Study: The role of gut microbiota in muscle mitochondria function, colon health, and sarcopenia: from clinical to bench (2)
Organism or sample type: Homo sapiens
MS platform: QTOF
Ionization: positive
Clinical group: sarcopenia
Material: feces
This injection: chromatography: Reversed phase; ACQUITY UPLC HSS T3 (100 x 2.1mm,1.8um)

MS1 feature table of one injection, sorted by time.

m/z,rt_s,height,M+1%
232.1,294,8.1e2,-
211.1,294,6.3e2,-
261.1,294,3.8e2,-
181.1,294,3.2e2,-
307.2,294,3.0e2,-
367.2,294,2.9e2,-
611.3,294,1.8e3,35
345.1,294,4.4e2,-
819.5,294,4.1e2,-
820.0,294,3.1e2,-
187.1,295,4.7e2,-
100.0,295,3.5e2,-
114.9,295,2.9e2,-
351.2,295,1.0e3,-
373.2,295,5.6e2,-
333.2,296,1.2e3,-
387.2,296,7.0e2,-
423.2,296,6.1e2,-
463.1,296,5.1e2,-
421.2,297,2.0e3,23
461.1,297,1.7e3,22
477.1,297,3.4e2,-
354.1,297,4.3e2,-
393.1,297,4.1e2,-
130.2,297,3.1e2,-
498.3,298,1.3e3,28
503.3,298,1.3e3,36
445.3,298,7.3e2,-
481.3,298,7.1e2,-
255.1,298,6.4e2,-
463.3,298,5.3e2,-
81.1,298,3.0e2,-
450.2,298,2.5e2,-
647.3,298,7.7e2,-
500.3,299,7.1e2,-
264.2,299,5.7e2,-
505.3,300,8.6e2,-
340.2,300,7.2e2,-
455.1,300,6.7e2,-
444.3,300,3.7e2,-
453.1,300,1.7e3,26
309.2,300,7.8e2,-
349.2,300,3.8e2,-
221.1,300,2.5e2,-
195.1,301,6.0e2,-
265.1,301,3.4e2,-
251.1,301,3.3e2,-
265.2,301,2.8e2,-
235.1,301,5.4e2,-
267.2,301,4.5e2,-
375.2,301,3.4e2,-
295.2,301,3.4e2,-
198.1,302,8.9e2,-
437.1,302,8.9e2,-
623.3,302,8.7e2,-
338.1,302,7.2e2,-
655.3,302,6.6e2,-
473.2,302,5.5e2,-
237.1,302,4.4e2,-
929.6,302,3.7e2,-
476.4,302,8.1e2,-
105.0,302,4.4e2,-
81.1,302,3.9e2,-
433.3,302,2.8e2,-
431.3,302,2.8e2,-
346.2,303,6.5e2,-
421.2,303,5.7e2,-
225.1,303,4.8e2,-
458.4,303,4.6e2,-
642.4,303,3.7e2,-
281.2,303,2.6e2,-
347.2,303,5.4e2,-
403.2,303,4.4e2,-
349.2,303,4.0e2,-
640.7,303,4.0e2,-
640.4,303,3.5e2,-
181.1,303,3.4e2,-
253.1,304,4.0e2,-
186.1,304,4.0e2,-
95.1,304,3.4e2,-
624.3,304,3.3e2,-
213.1,304,5.8e2,-
251.2,304,4.9e2,-
267.1,304,4.5e2,-
267.2,304,4.0e2,-
657.1,304,3.9e2,-
655.4,304,3.6e2,-
498.3,305,1.8e3,28
503.3,305,1.0e3,-
367.2,305,4.9e2,-
227.1,305,4.7e2,-
100.0,305,3.8e2,-
325.2,305,3.0e2,-
193.1,305,3.0e2,-
239.2,305,2.8e2,-
101.9,305,1.4e3,-
655.4,305,9.3e2,39
342.2,305,4.1e2,-
249.1,305,3.2e2,-
103.0,305,2.8e2,-
